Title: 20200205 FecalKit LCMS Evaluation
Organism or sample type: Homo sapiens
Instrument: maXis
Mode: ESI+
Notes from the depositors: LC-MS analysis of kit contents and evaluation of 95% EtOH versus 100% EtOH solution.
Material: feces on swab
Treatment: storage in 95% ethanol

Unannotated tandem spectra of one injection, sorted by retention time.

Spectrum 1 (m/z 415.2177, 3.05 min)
abundant (>50%):
89.029, 133.061
less abundant (15-50%):
87.014, 111.017, 120.055, 159.070, 168.081, 177.092, 180.085, 393.204

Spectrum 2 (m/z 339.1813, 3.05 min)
abundant (>50%):
164.049, 182.062
less abundant (15-50%):
136.052
low abundance (<15%):
126.065, 130.064, 161.036, 165.050, 180.080, 183.065, 289.139

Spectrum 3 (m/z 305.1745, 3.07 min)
abundant (>50%):
180.082, 305.174
less abundant (15-50%):
166.065, 245.151
low abundance (<15%):
108.054, 124.049, 138.067, 167.068, 168.083, 181.086

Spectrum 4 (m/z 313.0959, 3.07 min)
abundant (>50%):
267.088, 295.085
less abundant (15-50%):
221.081, 249.075, 296.088
low abundance (<15%):
178.061, 207.063, 225.073, 268.093, 277.073

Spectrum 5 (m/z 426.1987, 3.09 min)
abundant (>50%):
180.083
less abundant (15-50%):
305.176
low abundance (<15%):
83.055, 121.062, 126.066, 138.066, 181.085, 306.178, 424.183, 426.201

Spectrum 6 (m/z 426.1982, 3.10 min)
abundant (>50%):
180.082
less abundant (15-50%):
305.174
low abundance (<15%):
89.029, 120.055, 126.066, 133.061, 177.093, 181.086, 306.176, 426.194

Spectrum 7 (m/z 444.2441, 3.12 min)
abundant (>50%):
444.245
less abundant (15-50%):
180.083, 301.144
low abundance (<15%):
141.041, 152.048, 168.082, 227.101, 241.119, 302.142, 317.140

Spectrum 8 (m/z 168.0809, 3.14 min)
abundant (>50%):
84.930, 108.054, 168.083
low abundance (<15%):
98.929, 102.940, 125.962, 133.026, 144.982, 150.071, 161.988

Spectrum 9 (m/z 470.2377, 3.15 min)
abundant (>50%):
470.234
low abundance (<15%):
89.028, 110.044, 120.057, 133.062, 180.084, 318.152, 459.245, 467.729, 468.731

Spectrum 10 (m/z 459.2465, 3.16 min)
abundant (>50%):
89.030, 133.062, 180.081
less abundant (15-50%):
86.065, 245.168, 252.117, 274.128, 296.143, 331.155, 457.246

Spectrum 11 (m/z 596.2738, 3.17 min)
abundant (>50%):
292.084
less abundant (15-50%):
293.086
low abundance (<15%):
180.081, 200.031, 214.046, 274.072, 294.082, 593.331, 594.306, 596.271

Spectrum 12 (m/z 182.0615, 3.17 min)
abundant (>50%):
136.050, 164.051
less abundant (15-50%):
123.054, 141.933, 182.059
low abundance (<15%):
112.929, 121.057, 137.051, 142.935, 164.134

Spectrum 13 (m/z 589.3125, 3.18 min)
abundant (>50%):
589.310
less abundant (15-50%):
586.301
low abundance (<15%):
89.030, 133.062, 155.046, 180.085, 393.201, 578.320, 578.820, 586.801

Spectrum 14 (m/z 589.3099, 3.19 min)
abundant (>50%):
589.311
less abundant (15-50%):
578.320, 586.301
low abundance (<15%):
89.030, 133.060, 177.093, 180.081, 578.822, 586.805, 587.312

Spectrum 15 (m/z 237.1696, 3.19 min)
abundant (>50%):
237.169
less abundant (15-50%):
89.031, 109.075, 121.077, 195.047, 221.107
low abundance (<15%):
108.062, 178.029, 192.085, 234.027

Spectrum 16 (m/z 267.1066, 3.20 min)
abundant (>50%):
267.107
low abundance (<15%):
116.043, 126.065, 172.068, 180.082, 181.076, 201.094, 204.154, 220.076, 249.143

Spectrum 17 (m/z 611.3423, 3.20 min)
abundant (>50%):
611.335
less abundant (15-50%):
343.155, 344.162, 345.171, 470.258, 609.330
low abundance (<15%):
89.029, 180.082, 486.260, 608.321

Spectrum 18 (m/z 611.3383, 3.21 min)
abundant (>50%):
611.332
less abundant (15-50%):
345.171, 470.261, 608.311, 609.329
low abundance (<15%):
133.062, 344.161, 486.257, 600.337, 600.839

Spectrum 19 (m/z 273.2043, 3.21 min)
abundant (>50%):
86.066, 160.112
less abundant (15-50%):
273.205
low abundance (<15%):
87.069, 137.043, 148.050, 161.115, 178.073, 195.108, 226.129

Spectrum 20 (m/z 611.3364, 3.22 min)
abundant (>50%):
611.335
less abundant (15-50%):
345.171
low abundance (<15%):
346.172, 470.261, 486.255, 600.334, 600.834, 608.315, 608.820, 609.329

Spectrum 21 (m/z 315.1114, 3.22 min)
abundant (>50%):
133.041, 297.102
less abundant (15-50%):
123.017, 298.101, 315.111
low abundance (<15%):
107.021, 134.044, 145.041, 165.034, 279.089

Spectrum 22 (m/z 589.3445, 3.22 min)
abundant (>50%):
89.029, 133.063, 177.092, 187.019
less abundant (15-50%):
87.014, 180.082, 184.025, 284.080, 291.159, 425.173

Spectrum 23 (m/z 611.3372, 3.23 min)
abundant (>50%):
611.334
less abundant (15-50%):
345.171, 470.257
low abundance (<15%):
166.064, 486.260, 600.333, 600.835, 608.315, 608.817, 609.319

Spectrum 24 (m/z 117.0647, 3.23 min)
abundant (>50%):
89.029, 117.064
less abundant (15-50%):
87.014
low abundance (<15%):
75.011, 81.037, 83.018, 97.034, 107.044

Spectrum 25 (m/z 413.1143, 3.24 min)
abundant (>50%):
413.114
low abundance (<15%):
86.065, 120.054, 136.049, 166.064, 177.035, 180.081, 237.150, 410.300, 411.232

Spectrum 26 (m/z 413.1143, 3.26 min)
abundant (>50%):
413.114
low abundance (<15%):
120.052, 177.035, 180.083, 305.173, 355.108, 394.128, 411.101, 411.151, 411.222

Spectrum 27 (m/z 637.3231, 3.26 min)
abundant (>50%):
343.155, 344.163, 637.323
less abundant (15-50%):
345.166
low abundance (<15%):
271.129, 285.146, 469.252, 512.238, 633.839, 634.339

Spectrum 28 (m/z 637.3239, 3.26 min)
abundant (>50%):
344.164, 637.324
less abundant (15-50%):
343.155, 345.167
low abundance (<15%):
271.131, 285.147, 469.253, 470.257, 512.238, 633.839

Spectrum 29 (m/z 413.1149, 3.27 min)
abundant (>50%):
413.114
low abundance (<15%):
83.053, 230.115, 273.111, 284.119, 289.116, 347.135, 348.140, 411.175, 411.221

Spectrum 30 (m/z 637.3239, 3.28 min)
abundant (>50%):
344.163, 637.324
less abundant (15-50%):
343.156, 345.167
low abundance (<15%):
269.115, 270.122, 271.130, 285.146, 469.252, 512.237
